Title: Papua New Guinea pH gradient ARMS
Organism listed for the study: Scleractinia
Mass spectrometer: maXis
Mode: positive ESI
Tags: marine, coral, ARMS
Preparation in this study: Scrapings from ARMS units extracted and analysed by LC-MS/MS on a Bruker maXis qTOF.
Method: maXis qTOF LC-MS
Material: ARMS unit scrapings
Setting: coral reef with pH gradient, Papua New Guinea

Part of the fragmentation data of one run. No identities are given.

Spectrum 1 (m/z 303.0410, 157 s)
<peaks>
183.0747  100
163.0324  96
195.9940  91
239.8815  80
287.1629  78
202.0017  73
260.9841  73
257.2233  70
238.9854  67
203.1460  66
227.1073  63
189.9919  61
184.9537  60
125.0603  59
245.1003  59
240.9770  57
262.9268  56
262.9522  55
</peaks>

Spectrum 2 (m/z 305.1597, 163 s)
<peaks>
305.1595  100
192.0494  10
277.9139  9
214.9511  9
96.0492  9
207.0622  9
252.9104  9
219.0966  8
230.1980  8
127.9365  8
262.0205  8
166.9428  8
171.0667  8
147.0077  7
176.9550  7
238.8963  7
272.8745  7
273.8942  7
</peaks>

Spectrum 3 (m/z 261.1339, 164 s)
<peaks>
177.1034  100
198.9138  96
193.0188  92
238.9395  83
144.9400  82
205.0740  79
181.0127  77
211.9188  76
154.0591  75
240.0637  73
153.1416  72
198.0726  72
243.0516  72
112.0885  70
172.0496  70
181.0690  70
200.9348  70
157.8942  69
</peaks>

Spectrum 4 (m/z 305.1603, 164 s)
<peaks>
305.1584  100
147.0078  8
190.0662  8
196.1447  8
229.0161  7
243.9056  7
217.9456  7
127.0333  7
303.1909  7
162.9206  6
142.9415  6
264.0154  6
121.0644  6
145.0146  6
245.8988  6
120.0462  6
153.0062  6
207.0767  6
</peaks>

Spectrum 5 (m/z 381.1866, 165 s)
<peaks>
251.1031  100
136.0763  28
191.0818  22
254.1612  21
233.0967  16
369.1833  13
351.1703  13
177.0743  12
255.1754  11
239.0595  11
252.1020  11
368.1989  11
115.9603  11
151.0407  11
188.0822  11
294.1867  11
326.1876  11
289.9218  10
</peaks>

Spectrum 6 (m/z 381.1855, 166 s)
<peaks>
251.1026  100
136.0767  34
146.0598  20
233.0927  18
242.1387  16
206.0817  15
116.0720  15
254.1647  14
234.0787  13
252.1031  12
191.0821  10
254.1272  10
368.2027  9
137.0788  8
230.1089  8
237.1288  7
299.1498  7
340.2156  7
</peaks>

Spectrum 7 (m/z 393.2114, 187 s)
<peaks>
393.2156  100
307.1125  31
349.1951  22
227.1407  21
127.0288  21
384.1653  20
356.0076  20
318.8503  19
224.1065  19
191.0745  19
205.0114  18
299.0538  18
291.0378  18
327.2309  18
234.9358  17
258.9341  17
376.1873  17
112.0864  16
</peaks>

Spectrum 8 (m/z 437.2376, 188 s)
<peaks>
437.2368  100
129.1029  14
320.1021  8
129.0645  7
335.0347  7
360.9169  7
377.1990  7
231.1229  7
379.2270  7
290.1012  7
294.1592  6
259.0332  6
234.0366  6
292.0569  6
295.2354  6
338.6617  6
175.1146  6
244.0267  6
</peaks>

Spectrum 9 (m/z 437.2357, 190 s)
<peaks>
437.2350  100
171.0799  25
433.3723  23
347.4271  23
261.1002  22
219.1322  21
305.1034  20
210.1004  20
229.1306  19
138.0539  18
128.1122  18
348.1805  18
172.0757  17
173.0925  17
250.1394  17
272.1188  17
331.2246  16
435.1971  16
</peaks>

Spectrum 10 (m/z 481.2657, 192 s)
<peaks>
481.2604  100
174.0914  15
229.1271  14
425.1046  14
132.1004  14
263.1425  13
267.0893  13
288.1990  13
357.9584  12
102.0499  12
263.1102  12
416.9783  12
436.0395  12
201.1200  12
455.2123  12
466.1730  12
443.3674  11
112.9242  11
</peaks>

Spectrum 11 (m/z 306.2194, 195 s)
<peaks>
127.0317  100
178.1560  40
227.1741  37
150.0246  36
299.8899  35
128.0376  34
295.1425  33
165.0860  30
226.9152  30
189.0383  30
258.1974  30
160.9393  29
198.9105  28
174.9537  27
116.0651  26
173.0426  26
141.0511  26
259.1416  26
</peaks>

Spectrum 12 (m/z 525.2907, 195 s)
<peaks>
525.2881  100
386.1958  10
473.2123  10
219.1202  10
373.7359  10
129.1278  9
130.0635  9
321.8706  9
391.1079  9
243.1321  9
185.0918  8
209.0112  8
209.0918  8
481.2596  8
397.2996  8
341.1823  8
321.1355  7
329.2424  7
</peaks>

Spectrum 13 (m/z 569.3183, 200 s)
<peaks>
569.3107  100
129.9886  18
303.3640  17
432.7796  15
437.2791  15
541.2948  15
448.8617  15
182.1147  15
284.1593  15
264.0475  14
259.1004  14
130.0521  13
567.2831  13
265.1222  12
377.8794  12
188.9154  12
426.2013  12
352.2845  11
</peaks>

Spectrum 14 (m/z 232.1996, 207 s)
<peaks>
232.1989  100
223.1944  32
186.9240  25
199.0569  24
164.1339  22
206.1735  21
210.1725  20
215.0883  19
215.0183  19
167.0406  19
182.1470  18
144.0906  18
219.7482  18
220.2028  18
228.1945  18
217.1920  18
171.9608  17
222.1829  17
</peaks>

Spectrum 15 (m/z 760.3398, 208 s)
<peaks>
487.1682  100
558.2013  67
388.0998  60
459.1722  50
488.1803  40
629.2556  34
187.1089  28
389.0993  26
273.0779  22
402.1697  21
560.2118  21
371.2086  21
486.8466  21
135.0029  20
203.0658  20
352.0753  20
390.0931  19
441.1910  19
</peaks>

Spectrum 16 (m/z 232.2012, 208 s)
<peaks>
232.1992  100
209.1915  79
223.1944  51
210.1868  31
208.1860  23
147.1260  21
208.2047  21
192.9357  20
222.1828  19
150.0418  18
197.1709  18
194.1512  18
112.0778  17
178.1589  16
192.1652  15
196.0609  15
101.9494  15
171.0589  15
</peaks>

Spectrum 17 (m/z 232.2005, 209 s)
<peaks>
232.1982  100
209.1965  42
140.9143  37
192.9431  36
223.1945  33
158.9261  30
193.1514  28
217.1988  24
146.9990  23
155.0660  23
173.0795  23
110.0978  22
163.0393  22
213.0820  22
203.1745  22
119.9937  22
99.0843  21
123.0498  21
</peaks>

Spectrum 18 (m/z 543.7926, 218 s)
<peaks>
173.0919  100
498.4915  45
442.4940  30
392.6956  26
460.4802  26
451.5007  26
452.0004  24
442.9823  24
507.9771  24
435.0388  21
202.0696  21
459.5412  21
507.4915  21
159.0932  21
431.2077  21
455.4590  21
424.6537  20
541.1975  20
</peaks>

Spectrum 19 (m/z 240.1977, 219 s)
<peaks>
217.1953  100
222.1871  66
210.1856  40
208.1880  40
231.1904  34
224.1977  28
194.1925  24
96.0902  23
232.1929  23
229.1997  23
230.2007  21
236.1972  21
202.1942  20
213.1692  19
221.1949  19
166.1377  19
216.1841  19
114.9662  18
</peaks>

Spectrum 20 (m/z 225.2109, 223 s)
<peaks>
225.2084  100
216.2048  35
101.9492  20
212.1998  17
143.9617  16
175.1094  12
164.0575  12
93.0709  12
202.1780  11
100.0733  11
189.0414  11
207.1998  11
116.9697  11
96.0784  11
152.0181  10
211.1951  10
184.8943  10
215.1818  10
</peaks>

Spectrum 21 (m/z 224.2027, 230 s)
<peaks>
224.2012  100
210.1872  15
215.1964  14
216.2033  14
101.9500  9
167.1503  8
208.2069  8
126.9704  8
109.0936  6
174.1573  5
201.1760  5
95.0820  5
146.9957  5
197.9437  5
123.0852  5
160.1377  5
97.9918  5
222.1874  5
</peaks>

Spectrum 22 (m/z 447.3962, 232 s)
<peaks>
447.3962  100
222.1892  14
440.9538  14
107.0866  13
224.2079  11
279.9684  11
97.9880  11
276.9794  10
269.1527  10
202.0586  9
327.9406  9
445.3640  9
130.0704  9
166.0545  9
429.4126  8
188.9184  8
223.1839  8
236.2036  8
</peaks>

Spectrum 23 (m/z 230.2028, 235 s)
<peaks>
230.2013  100
223.2160  53
208.2058  31
210.1852  27
221.1974  27
208.1883  26
209.1997  22
223.1923  22
110.0937  20
224.2034  17
195.1816  16
158.9313  15
131.1212  15
160.1431  15
173.1505  14
214.1993  14
101.9476  14
107.0887  14
</peaks>

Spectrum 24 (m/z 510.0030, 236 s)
<peaks>
447.3971  100
448.3879  38
442.1536  21
435.9652  17
368.1897  17
486.8643  17
308.8026  16
339.1600  16
449.4059  16
128.0378  16
450.3937  15
450.9345  15
267.9490  15
354.9229  14
335.8549  13
507.2234  12
304.0022  12
454.5168  12
</peaks>

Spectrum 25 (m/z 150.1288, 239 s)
<peaks>
134.0965  100
135.1045  76
136.1085  40
150.1256  25
120.0816  20
94.0642  12
121.0841  12
107.0848  12
95.0725  11
96.0102  11
91.0563  10
106.0675  9
133.0882  8
104.0115  8
92.0599  7
134.1280  6
148.1090  6
</peaks>

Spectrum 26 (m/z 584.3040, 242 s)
<peaks>
302.1502  100
159.0904  28
274.1153  28
434.2264  27
510.2458  26
303.1547  25
258.1639  23
442.7444  19
527.2109  19
488.2196  19
489.2435  16
304.1563  15
130.0659  15
223.1305  14
425.2370  14
460.4426  14
368.1978  13
499.0779  13
</peaks>

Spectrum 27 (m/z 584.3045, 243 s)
<peaks>
302.1517  100
304.1550  23
303.1533  22
159.0907  22
258.1614  19
482.2672  19
483.2397  19
241.1297  17
411.2161  13
377.2029  13
419.7266  13
170.0558  12
435.0814  12
482.7475  12
572.7762  12
341.1789  11
318.9354  11
468.2600  11
</peaks>

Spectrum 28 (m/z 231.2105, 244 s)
<peaks>
231.2093  100
209.1966  44
223.1922  18
224.2018  18
210.1877  12
222.2020  12
208.2041  9
225.2024  8
138.1288  5
208.1835  5
166.1636  4
96.0812  4
105.0696  4
119.1256  4
196.2088  3
217.1932  3
224.2375  3
180.1714  3
</peaks>

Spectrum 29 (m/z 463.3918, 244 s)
<peaks>
461.4057  100
463.3866  44
461.1856  28
364.4114  24
192.9552  18
266.9012  18
97.9820  17
126.0259  16
238.2171  16
95.0474  16
157.0451  15
357.2026  15
420.3303  15
275.1837  15
350.8743  15
286.9441  14
446.3653  14
315.1758  13
</peaks>

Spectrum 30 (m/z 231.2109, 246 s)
<peaks>
231.2095  100
224.2006  15
209.1962  6
222.2059  6
223.1932  5
96.0809  5
208.2055  3
210.1866  3
217.1932  2
214.1831  2
93.0710  2
226.2101  2
167.1443  2
225.2017  2
180.1726  2
110.0973  2
194.1878  2
146.1418  2
</peaks>
